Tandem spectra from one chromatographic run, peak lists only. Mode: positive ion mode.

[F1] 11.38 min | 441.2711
mass/charge | INTENSITY
99.042 | 3181
133.088 | 3636
175.097 | 2922
261.129 | 3051
265.063 | 2987
305.250 | 2857
309.279 | 3377
332.674 | 2922
338.030 | 2728
353.099 | 3246
368.754 | 3181
371.268 | 3507
373.992 | 3571
403.947 | 3246
425.888 | 2987
427.376 | 2987
432.268 | 3051
432.781 | 2857
435.302 | 3507
438.237 | 10000
439.342 | 6688
439.517 | 2728

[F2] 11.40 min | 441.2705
mass/charge | INTENSITY
70.987 | 4525
129.983 | 5360
133.159 | 5240
158.965 | 4882
199.167 | 5000
202.990 | 5120
217.104 | 5120
235.112 | 5000
266.088 | 4405
294.227 | 4525
315.100 | 4882
355.967 | 7265
357.139 | 4882
360.116 | 4525
371.084 | 5595
410.092 | 6310
421.938 | 4642
427.388 | 9765
438.244 | 8690
438.295 | 4642
439.284 | 10000
439.343 | 7500

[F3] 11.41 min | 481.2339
mass/charge | INTENSITY
206.881 | 5205
209.036 | 6572
213.077 | 5070
216.922 | 5340
226.952 | 8902
303.247 | 6028
305.337 | 6847
315.185 | 5070
327.076 | 6986
348.038 | 7535
350.969 | 5753
403.739 | 5889
413.096 | 5205
413.172 | 6302
441.293 | 10000
442.315 | 5205
450.277 | 5889
452.314 | 6572
476.991 | 6302
478.527 | 6163
479.243 | 7260
479.352 | 7260

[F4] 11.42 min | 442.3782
mass/charge | INTENSITY
158.969 | 6624
170.011 | 5231
197.973 | 4650
236.980 | 4765
266.975 | 4650
270.180 | 4765
271.125 | 5115
275.112 | 10000
299.159 | 4299
329.289 | 4419
338.817 | 5231
343.127 | 4880
355.742 | 7325
369.365 | 6278
371.345 | 4650
375.116 | 4650
380.744 | 4299
401.703 | 6624
425.170 | 5000
426.381 | 4419
439.263 | 4880
440.285 | 5115

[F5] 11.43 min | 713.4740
mass/charge | INTENSITY
383.144 | 1438
439.202 | 2649
440.206 | 4167
495.264 | 4700
496.267 | 7549
497.269 | 2330
498.276 | 1478
551.323 | 1758
552.331 | 6592
554.340 | 1372
577.521 | 2330
608.388 | 2250
609.395 | 3647
664.451 | 10000
665.458 | 4380
666.454 | 1785
709.516 | 7603
710.511 | 4114
711.430 | 2184
711.445 | 1359
711.464 | 2384
711.518 | 1945

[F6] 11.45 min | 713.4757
mass/charge | INTENSITY
439.202 | 1742
440.204 | 3843
441.209 | 2406
495.263 | 4202
496.269 | 7236
497.269 | 6138
498.270 | 1813
551.328 | 2299
552.331 | 4453
553.338 | 4165
577.520 | 2874
608.394 | 2173
609.392 | 3105
663.454 | 2334
664.458 | 9585
665.458 | 6284
709.516 | 10000
710.475 | 4111
710.516 | 4902
711.434 | 3430
711.468 | 3843
711.510 | 2369

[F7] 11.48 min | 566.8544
mass/charge | INTENSITY
150.124 | 2830
158.963 | 8682
165.151 | 2893
196.086 | 2830
216.080 | 2957
225.108 | 3774
226.949 | 7798
240.113 | 10000
241.121 | 4968
260.105 | 3208
262.124 | 3208
262.882 | 2957
315.161 | 2957
328.240 | 3020
349.184 | 3020
362.927 | 7612
392.273 | 3081
430.913 | 5156
449.236 | 3081
455.185 | 3020
552.610 | 2893
565.240 | 3145

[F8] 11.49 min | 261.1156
mass/charge | INTENSITY
63.885 | 5558
84.075 | 3409
124.889 | 3928
129.985 | 3778
130.123 | 3335
139.112 | 4670
155.064 | 3409
167.978 | 3778
175.062 | 10000
179.178 | 4075
180.080 | 3631
187.118 | 3482
197.009 | 3778
197.971 | 3335
202.147 | 3482
203.067 | 3482
228.845 | 3928
254.812 | 3335
255.136 | 3482
256.157 | 4372
257.094 | 4075
259.083 | 4372

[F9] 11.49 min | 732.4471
mass/charge | INTENSITY
291.236 | 395
299.199 | 682
413.202 | 435
439.204 | 843
495.263 | 3037
496.265 | 923
551.334 | 1605
552.338 | 796
589.518 | 897
603.912 | 395
607.385 | 1083
663.453 | 3337
664.454 | 1357
665.457 | 542
677.458 | 361
686.436 | 2307
687.440 | 10000
688.445 | 4141
689.447 | 381
728.464 | 1692
729.466 | 729
732.447 | 1484

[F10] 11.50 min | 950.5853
mass/charge | INTENSITY
217.108 | 956
218.126 | 582
219.919 | 503
226.950 | 947
258.813 | 552
269.279 | 503
285.097 | 769
286.179 | 4912
287.071 | 1351
287.113 | 740
287.183 | 3027
288.195 | 10000
288.288 | 1470
289.137 | 1085
289.201 | 2406
290.205 | 671
292.201 | 552
455.266 | 641
678.895 | 513
740.780 | 513
947.595 | 927
948.578 | 651

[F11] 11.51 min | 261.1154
mass/charge | INTENSITY
127.870 | 3721
132.103 | 3390
133.100 | 3141
146.061 | 3555
148.072 | 3390
161.042 | 3886
175.061 | 10000
177.149 | 3307
178.808 | 3721
188.070 | 2976
190.077 | 4793
191.840 | 3307
192.135 | 4134
202.084 | 3390
206.905 | 3390
220.078 | 3141
234.076 | 3721
240.793 | 3390
258.106 | 3472
259.118 | 8103
259.157 | 5952
259.216 | 3307

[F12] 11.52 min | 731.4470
mass/charge | INTENSITY
439.203 | 354
495.265 | 795
589.515 | 356
607.393 | 332
663.451 | 1279
664.455 | 365
685.431 | 663
686.439 | 10000
687.440 | 6499
688.444 | 1785
689.446 | 378
727.464 | 518

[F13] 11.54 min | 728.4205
mass/charge | INTENSITY
685.436 | 10000
686.439 | 5615
687.442 | 1459

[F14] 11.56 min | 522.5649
mass/charge | INTENSITY
80.886 | 5000
127.147 | 5243
180.170 | 4511
184.888 | 10000
195.147 | 4391
198.046 | 5852
216.056 | 4511
216.923 | 5366
289.086 | 4391
385.988 | 4391
446.364 | 6830
452.395 | 5243
455.273 | 5123
469.654 | 5243
485.784 | 4511
489.906 | 6949
490.902 | 4391
503.308 | 9145
520.279 | 5000
520.316 | 4757
520.570 | 5609
520.656 | 5123

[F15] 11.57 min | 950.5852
mass/charge | INTENSITY
146.061 | 702
218.923 | 789
265.961 | 717
283.270 | 702
284.340 | 775
286.180 | 6885
286.223 | 1038
286.908 | 746
287.072 | 1506
287.109 | 2397
287.142 | 1082
287.180 | 1578
288.194 | 10000
288.293 | 2179
289.158 | 702
289.199 | 3027
611.849 | 775
664.454 | 818
685.425 | 936
685.474 | 1155
686.437 | 804
947.598 | 1404

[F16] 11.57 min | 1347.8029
mass/charge | INTENSITY
362.946 | 734
406.944 | 805
491.405 | 751
513.922 | 644
621.319 | 626
663.475 | 1199
673.516 | 644
680.531 | 626
682.786 | 876
685.435 | 10000
686.438 | 7192
687.430 | 1949
688.447 | 1074
688.486 | 662
711.601 | 930
733.443 | 680
738.863 | 1431
741.879 | 751

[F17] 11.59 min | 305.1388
mass/charge | INTENSITY
50.926 | 4429
231.075 | 5189
247.192 | 6833
300.306 | 5063
303.102 | 10000
303.137 | 10000

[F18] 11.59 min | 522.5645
mass/charge | INTENSITY
86.033 | 5620
137.131 | 4833
158.963 | 6969
184.885 | 5171
195.142 | 5505
198.110 | 6404
268.264 | 5056
268.290 | 5620
270.313 | 5732
271.319 | 10000
274.847 | 5394
317.138 | 5171
357.154 | 5620
392.323 | 4944
436.232 | 5056
481.277 | 6293
484.346 | 5171
503.312 | 5171
506.184 | 5394
506.454 | 7756
506.493 | 6293
512.353 | 4833

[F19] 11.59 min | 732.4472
mass/charge | INTENSITY
439.197 | 424
440.204 | 400
478.230 | 377
495.263 | 2159
496.272 | 1118
551.325 | 1335
552.327 | 723
589.521 | 429
590.519 | 635
607.396 | 1200
663.453 | 3247
664.453 | 1818
665.459 | 465
684.023 | 518
685.420 | 412
686.442 | 1700
687.441 | 10000
688.445 | 3928
689.447 | 535
698.487 | 471
728.457 | 653
732.449 | 1388

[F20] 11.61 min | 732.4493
mass/charge | INTENSITY
383.135 | 597
413.205 | 515
439.199 | 1268
495.264 | 4543
496.269 | 814
551.326 | 1309
552.330 | 1091
589.514 | 1173
607.395 | 630
663.448 | 3701
664.453 | 2305
665.455 | 556
686.442 | 1017
687.443 | 10000
688.440 | 5161
688.515 | 773
689.456 | 1112
698.719 | 447
728.459 | 726
728.517 | 475
730.457 | 861
732.459 | 793

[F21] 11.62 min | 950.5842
mass/charge | INTENSITY
136.177 | 780
285.091 | 1300
285.130 | 1300
285.167 | 978
286.179 | 8242
287.080 | 933
287.112 | 2416
287.186 | 1743
288.195 | 10000
288.288 | 2416
289.089 | 963
289.124 | 902
289.198 | 2034
289.289 | 1009
290.118 | 765
290.203 | 1116
293.197 | 795
685.434 | 948
686.444 | 994
947.429 | 795
947.612 | 826
948.678 | 1147

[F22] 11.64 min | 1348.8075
mass/charge | INTENSITY
196.121 | 477
380.421 | 503
539.168 | 528
548.480 | 477
566.979 | 515
596.229 | 528
643.741 | 709
663.447 | 477
664.463 | 451
682.290 | 515
685.431 | 10000
686.436 | 5181
687.438 | 1482
688.430 | 837
714.293 | 490
726.464 | 464
763.499 | 477
834.343 | 657
842.386 | 464
864.515 | 464
928.828 | 567
1073.803 | 451

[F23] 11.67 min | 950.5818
mass/charge | INTENSITY
189.773 | 688
196.824 | 701
226.947 | 912
286.177 | 6284
287.022 | 688
287.067 | 1111
287.108 | 2103
287.183 | 873
288.153 | 728
288.194 | 10000
288.291 | 1124
289.124 | 1296
289.204 | 3042
293.253 | 741
336.936 | 714
619.371 | 728
685.433 | 1442
686.434 | 807
758.482 | 900
793.560 | 688
946.585 | 688
947.584 | 1005

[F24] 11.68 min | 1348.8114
mass/charge | INTENSITY
91.979 | 547
173.083 | 504
513.935 | 762
574.882 | 604
641.861 | 547
666.244 | 619
670.998 | 532
676.618 | 691
685.226 | 547
685.435 | 10000
685.532 | 1382
686.437 | 4561
687.445 | 1798
688.297 | 576
688.444 | 1266
688.516 | 691
689.467 | 547
715.289 | 518
732.461 | 820
873.449 | 604
895.914 | 590
923.700 | 518

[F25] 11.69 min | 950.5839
mass/charge | INTENSITY
158.113 | 968
175.816 | 1215
217.101 | 1479
218.105 | 1006
265.963 | 1234
270.971 | 1688
284.172 | 1100
284.332 | 987
285.131 | 1290
285.168 | 1196
286.179 | 8843
287.072 | 1727
287.107 | 1936
287.179 | 3054
288.196 | 10000
289.198 | 2600
291.201 | 1310
336.924 | 1670
585.430 | 1082
685.437 | 2372
947.582 | 1650
948.591 | 1461

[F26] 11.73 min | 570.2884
mass/charge | INTENSITY
135.069 | 4147
136.073 | 4074
150.939 | 3852
181.076 | 4147
185.108 | 6150
198.071 | 4074
199.170 | 4296
209.095 | 3776
231.088 | 6443
240.113 | 10000
241.116 | 3852
256.115 | 4074
272.100 | 5479
273.134 | 3925
283.265 | 5333
294.944 | 5038
338.148 | 5333
362.927 | 8517
408.212 | 6372
436.254 | 3776
567.303 | 6297
568.311 | 8961

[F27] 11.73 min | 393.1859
mass/charge | INTENSITY
112.099 | 8365
146.051 | 8977
149.024 | 9589
170.016 | 8160
173.049 | 8566
226.946 | 8365
240.771 | 8772
292.091 | 8566
303.209 | 8566
313.262 | 9790
321.037 | 8365
325.063 | 8160
325.200 | 8566
326.108 | 7142
390.191 | 9178
391.178 | 10000

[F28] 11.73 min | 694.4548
mass/charge | INTENSITY
129.989 | 1510
147.118 | 1432
158.960 | 1471
282.276 | 1530
311.325 | 1255
364.194 | 1294
383.141 | 1549
439.200 | 3804
440.206 | 1333
495.265 | 9629
496.264 | 2490
496.445 | 1216
537.414 | 1235
551.323 | 6216
551.497 | 1686
552.331 | 3530
552.504 | 1824
607.389 | 4099
608.399 | 1196
663.454 | 10000
664.455 | 3472
692.507 | 1549

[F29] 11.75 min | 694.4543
mass/charge | INTENSITY
243.174 | 603
266.838 | 659
363.171 | 715
415.217 | 659
415.262 | 615
439.204 | 3599
440.212 | 670
450.977 | 603
495.262 | 6445
496.267 | 2067
549.491 | 782
551.326 | 3967
551.502 | 2368
552.330 | 883
552.507 | 1821
607.391 | 1989
663.453 | 10000
664.454 | 3318
665.451 | 1050
687.122 | 670
690.455 | 838
691.144 | 815

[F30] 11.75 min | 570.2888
mass/charge | INTENSITY
157.077 | 3977
158.967 | 2371
164.083 | 2491
223.087 | 2491
226.951 | 2772
228.956 | 2090
240.112 | 6627
241.121 | 2572
242.130 | 5182
268.964 | 2130
319.093 | 2531
329.201 | 2170
362.920 | 2572
365.155 | 2090
380.159 | 2331
435.241 | 3858
448.244 | 2210
455.192 | 2210
494.593 | 2170
562.355 | 2170
567.340 | 3858
568.308 | 10000

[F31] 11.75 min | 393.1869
mass/charge | INTENSITY
123.941 | 5118
126.110 | 6048
128.048 | 4885
129.989 | 4767
148.123 | 5813
172.173 | 5813
189.009 | 5235
230.736 | 5118
259.911 | 4187
262.316 | 4070
265.970 | 3722
338.377 | 4070
349.227 | 4885
387.458 | 4070
391.093 | 5813
391.202 | 10000
391.246 | 5235

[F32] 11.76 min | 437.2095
mass/charge | INTENSITY
119.004 | 4565
123.105 | 4892
186.052 | 4892
187.142 | 3696
253.779 | 5000
286.082 | 5216
300.980 | 5000
346.114 | 5651
371.160 | 4022
379.366 | 6302
418.271 | 4129
435.225 | 10000

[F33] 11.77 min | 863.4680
mass/charge | INTENSITY
99.863 | 1202
152.089 | 1034
175.131 | 1013
199.053 | 1076
199.102 | 1055
199.123 | 1456
201.071 | 10000
201.108 | 1519
201.999 | 1013
202.072 | 1709
202.189 | 1013
204.164 | 1097
206.069 | 992
556.092 | 1140
663.441 | 1309
685.436 | 3545
686.443 | 1456
688.468 | 1160
859.543 | 2786
860.552 | 4895
861.264 | 1013
861.534 | 2659

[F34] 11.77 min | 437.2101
mass/charge | INTENSITY
132.085 | 6087
187.142 | 5360
236.973 | 5216
246.111 | 6519
298.017 | 5940
301.935 | 5652
333.701 | 5360
347.074 | 7102
358.309 | 5508
358.343 | 5796
377.203 | 5216
391.255 | 6519
405.932 | 8258
418.158 | 6955
434.293 | 6087
435.151 | 5652
435.225 | 10000
435.272 | 5652
435.313 | 5360
435.430 | 7102

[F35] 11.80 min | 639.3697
mass/charge | INTENSITY
115.089 | 3740
121.017 | 4881
159.144 | 4556
171.097 | 3740
178.090 | 3740
191.187 | 3985
216.922 | 3660
261.136 | 4390
347.182 | 3740
364.935 | 4798
378.341 | 3740
379.751 | 4390
418.232 | 3578
421.751 | 4065
455.711 | 4718
517.274 | 3903
530.252 | 4310
553.303 | 5206
569.314 | 10000
607.594 | 3823
634.071 | 3578
637.403 | 3740

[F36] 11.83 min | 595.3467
mass/charge | INTENSITY
129.985 | 3130
139.073 | 3817
184.888 | 3282
189.091 | 2976
214.116 | 2976
231.093 | 4657
239.144 | 3436
257.790 | 2824
302.147 | 2976
332.170 | 2824
355.225 | 3436
357.231 | 2901
362.155 | 3359
362.916 | 3663
375.760 | 2748
509.274 | 5952
525.285 | 8167
526.289 | 4503
534.540 | 2901
591.415 | 4657
592.436 | 5266
593.400 | 10000

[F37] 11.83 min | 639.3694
mass/charge | INTENSITY
93.068 | 5880
137.056 | 8818
162.992 | 6469
226.956 | 5880
241.210 | 6469
253.068 | 6469
292.238 | 7057
300.993 | 6321
303.075 | 6469
363.944 | 5732
364.081 | 6029
365.126 | 7057
367.945 | 7349
386.899 | 7646
434.953 | 5732
544.477 | 8378
567.313 | 6909
569.308 | 10000
571.334 | 6761
583.372 | 5584
635.882 | 6469
637.401 | 6761

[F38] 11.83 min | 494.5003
mass/charge | INTENSITY
101.966 | 5974
105.057 | 6828
137.094 | 5731
226.948 | 9022
239.172 | 5608
242.249 | 6220
243.267 | 7440
257.273 | 5489
270.274 | 10000
270.979 | 5123
271.281 | 9149
277.221 | 5731
289.127 | 6220
313.112 | 5731
317.121 | 5608
352.362 | 6339
375.267 | 6097
409.952 | 5974
435.447 | 6220
451.858 | 5123
478.498 | 6952
492.354 | 8903

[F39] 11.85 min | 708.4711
mass/charge | INTENSITY
439.204 | 2368
440.208 | 756
495.267 | 10000
496.270 | 3433
497.274 | 625
551.328 | 5479
552.333 | 2167
607.392 | 2164
608.392 | 487
663.456 | 8071
664.460 | 3123
665.458 | 706

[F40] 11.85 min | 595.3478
mass/charge | INTENSITY
158.961 | 4411
164.084 | 5000
226.097 | 5589
231.096 | 4509
258.107 | 4314
265.972 | 4803
314.314 | 4509
327.354 | 4314
408.206 | 4509
412.822 | 5589
428.307 | 4609
430.913 | 5489
451.774 | 4314
461.913 | 5294
469.259 | 6174
471.110 | 4411
525.289 | 7451
529.369 | 4411
539.660 | 5194
592.422 | 5097
593.370 | 10000
593.649 | 6763

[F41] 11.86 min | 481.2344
mass/charge | INTENSITY
98.106 | 2870
145.108 | 3023
194.093 | 2870
209.944 | 3411
224.117 | 3722
230.190 | 3023
284.300 | 3877
311.295 | 3491
320.664 | 4264
355.244 | 5505
377.804 | 3101
391.406 | 3101
393.175 | 2947
409.196 | 3180
441.297 | 10000
442.296 | 4032
461.302 | 3101
478.227 | 3023
478.506 | 3101
479.342 | 2947
479.422 | 3023
479.499 | 3491

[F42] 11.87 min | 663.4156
mass/charge | INTENSITY
327.080 | 360
383.141 | 2287
384.141 | 790
439.204 | 6310
440.206 | 2189
441.210 | 479
495.266 | 10000
496.270 | 3736
497.272 | 870
551.332 | 1499
552.330 | 837
553.333 | 306
607.392 | 3559
608.394 | 1442
609.396 | 389

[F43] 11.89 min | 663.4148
mass/charge | INTENSITY
307.113 | 312
327.079 | 878
363.171 | 361
383.141 | 3036
384.141 | 763
439.204 | 7547
440.206 | 1939
495.266 | 10000
496.270 | 3388
497.273 | 402
551.326 | 1948
552.331 | 856
607.393 | 6128
608.396 | 2328

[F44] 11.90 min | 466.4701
mass/charge | INTENSITY
135.005 | 5918
153.990 | 3519
221.072 | 3359
242.246 | 9921
243.289 | 3519
244.248 | 3519
251.078 | 3919
257.267 | 3601
265.874 | 3840
265.957 | 3601
283.170 | 4558
326.346 | 4319
340.130 | 4800
347.182 | 3680
377.181 | 3759
391.197 | 4400
394.447 | 4800
401.947 | 3759
411.695 | 4558
449.185 | 3601
463.305 | 7838
464.300 | 10000

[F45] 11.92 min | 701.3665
mass/charge | INTENSITY
158.963 | 8473
226.949 | 8332
279.881 | 3473
298.114 | 3126
311.256 | 3403
360.268 | 3681
362.923 | 4444
430.911 | 8754
461.037 | 3473
546.378 | 3610
575.899 | 3056
619.081 | 4029
682.418 | 3126
683.427 | 3126
685.432 | 4236
685.852 | 3126
686.431 | 4099
697.443 | 4307
698.445 | 4514
698.490 | 5904
699.403 | 7991
699.565 | 10000

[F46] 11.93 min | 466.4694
mass/charge | INTENSITY
163.150 | 1907
186.077 | 1780
197.976 | 1907
214.216 | 1991
215.212 | 1864
226.944 | 1822
228.241 | 1907
232.056 | 1822
242.245 | 10000
242.278 | 1737
243.282 | 2458
265.960 | 5422
270.276 | 1822
298.311 | 2330
339.352 | 1907
355.371 | 1737
383.175 | 1907
391.402 | 2330
394.241 | 2033
463.298 | 2754
463.778 | 1949
464.303 | 2119

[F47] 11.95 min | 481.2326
mass/charge | INTENSITY
164.977 | 5385
226.117 | 8462
227.193 | 6768
277.016 | 6923
278.994 | 8307
321.212 | 6154
411.727 | 10000
441.298 | 6768
451.220 | 7078
478.277 | 7078
478.379 | 5689
479.273 | 6613
479.405 | 7692
479.446 | 5539

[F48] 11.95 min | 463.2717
mass/charge | INTENSITY
219.085 | 6442
228.229 | 6273
231.096 | 7797
237.210 | 7965
242.253 | 8645
259.909 | 6104
262.082 | 10000
285.122 | 8139
297.297 | 7797
298.183 | 5935
377.173 | 6610
394.249 | 6953
395.344 | 7797
419.401 | 7628
431.475 | 7628
456.961 | 7290
460.225 | 5935
461.161 | 5087
461.198 | 6442
461.271 | 8139

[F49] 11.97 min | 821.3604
mass/charge | INTENSITY
94.065 | 645
144.081 | 612
156.064 | 667
158.095 | 699
160.113 | 645
161.109 | 994
162.128 | 1650
163.124 | 776
164.142 | 645
255.161 | 536
448.991 | 547
467.815 | 547
607.697 | 579
663.478 | 601
678.962 | 536
684.544 | 612
685.438 | 10000
686.440 | 6460
687.446 | 2656
703.514 | 688
737.236 | 536
817.524 | 1213

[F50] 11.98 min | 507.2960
mass/charge | INTENSITY
90.974 | 4471
135.003 | 4353
164.941 | 6355
198.993 | 6943
247.124 | 6119
259.858 | 5179
270.314 | 6002
270.979 | 4706
359.192 | 4826
393.937 | 4826
416.415 | 6119
422.217 | 4471
436.398 | 4471
437.243 | 10000
437.388 | 4826
441.777 | 5061
451.237 | 5296
463.384 | 4353
467.479 | 4706
495.949 | 4706
505.173 | 4826
505.326 | 6825

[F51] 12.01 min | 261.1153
mass/charge | INTENSITY
70.980 | 6486
74.028 | 5540
95.092 | 6486
122.109 | 7975
127.048 | 6892
136.073 | 5407
147.065 | 5540
154.052 | 7299
156.875 | 5813
157.954 | 5407
175.059 | 10000
176.088 | 6622
186.811 | 7842
190.045 | 5407
205.097 | 6083
223.962 | 6622
227.274 | 5813
239.933 | 5540
243.043 | 7029
247.058 | 6216
257.972 | 5946
259.146 | 5676

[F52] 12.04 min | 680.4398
mass/charge | INTENSITY
383.142 | 365
439.202 | 2622
440.202 | 754
495.266 | 8491
496.269 | 2900
497.272 | 514
551.326 | 3289
552.330 | 1720
607.392 | 1151
608.396 | 771
663.455 | 10000
664.457 | 4326
665.459 | 1011
666.459 | 315

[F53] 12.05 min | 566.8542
mass/charge | INTENSITY
136.076 | 4109
158.961 | 3665
180.119 | 2228
196.074 | 2722
206.110 | 2278
226.950 | 10000
240.090 | 2377
240.114 | 4009
241.116 | 2426
282.280 | 2327
322.122 | 2178
362.930 | 5396
379.162 | 2625
406.209 | 2426
424.251 | 2625
430.908 | 2573
431.925 | 2673
463.265 | 2524
479.237 | 2476
549.964 | 2573
562.390 | 2228
564.614 | 2822

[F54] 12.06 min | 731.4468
mass/charge | INTENSITY
495.266 | 687
663.451 | 415
664.459 | 372
685.433 | 533
686.439 | 10000
687.442 | 5649
688.446 | 1522
727.466 | 357

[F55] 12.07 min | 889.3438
mass/charge | INTENSITY
158.965 | 2432
159.961 | 930
167.195 | 930
209.866 | 1036
226.950 | 10000
227.087 | 5200
227.153 | 2705
228.147 | 1248
229.005 | 1015
229.105 | 1628
229.142 | 3530
230.172 | 1311
231.084 | 4990
233.094 | 994
265.965 | 1248
275.201 | 1099
406.965 | 1184
573.429 | 952
685.431 | 2241
686.439 | 2432
687.436 | 1522
887.558 | 1057

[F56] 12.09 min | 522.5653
mass/charge | INTENSITY
226.947 | 2878
252.871 | 3814
253.064 | 4389
270.318 | 2733
271.323 | 3669
277.072 | 4030
375.382 | 2733
385.191 | 3239
391.181 | 2807
401.312 | 2591
437.251 | 4246
448.666 | 3166
451.275 | 2733
453.327 | 4460
456.825 | 3239
463.247 | 2878
475.446 | 2878
504.306 | 2662
504.516 | 2662
517.316 | 2662
519.390 | 2878
520.509 | 10000

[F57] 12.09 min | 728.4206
mass/charge | INTENSITY
685.437 | 10000
686.439 | 5190
687.440 | 1240

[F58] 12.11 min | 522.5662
mass/charge | INTENSITY
69.018 | 3203
181.004 | 3007
214.984 | 3137
244.911 | 2941
254.243 | 2941
260.172 | 2418
270.322 | 5621
300.061 | 2484
317.776 | 2549
344.248 | 3922
351.757 | 2614
369.331 | 3007
389.844 | 2418
407.329 | 3203
437.163 | 3007
451.520 | 2810
455.307 | 2549
459.806 | 3464
472.318 | 4379
520.315 | 4902
520.446 | 2680
520.512 | 10000

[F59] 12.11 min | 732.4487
mass/charge | INTENSITY
435.090 | 333
439.204 | 1646
495.266 | 3110
496.267 | 906
525.292 | 339
551.329 | 912
552.333 | 776
557.347 | 333
589.508 | 530
590.522 | 400
607.400 | 900
608.392 | 327
663.449 | 3955
664.456 | 1312
665.463 | 585
686.437 | 1879
687.441 | 10000
688.442 | 4380
689.445 | 789
728.467 | 555
729.487 | 437
730.531 | 333

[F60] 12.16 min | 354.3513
mass/charge | INTENSITY
111.120 | 9466
160.132 | 6606
166.113 | 10000
187.061 | 10000
219.173 | 7140
255.135 | 6606
284.296 | 6964
293.119 | 7857
297.149 | 9641
341.183 | 6964

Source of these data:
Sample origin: Pseudomonas
Acquired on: maXis
Preparation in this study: Bacterial cultures extracted with ethyl acetate or methanol; LC-MS on a maXis qTOF.
This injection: extract: methanol
Title: Pseudomonas Isolates HumanLung CF
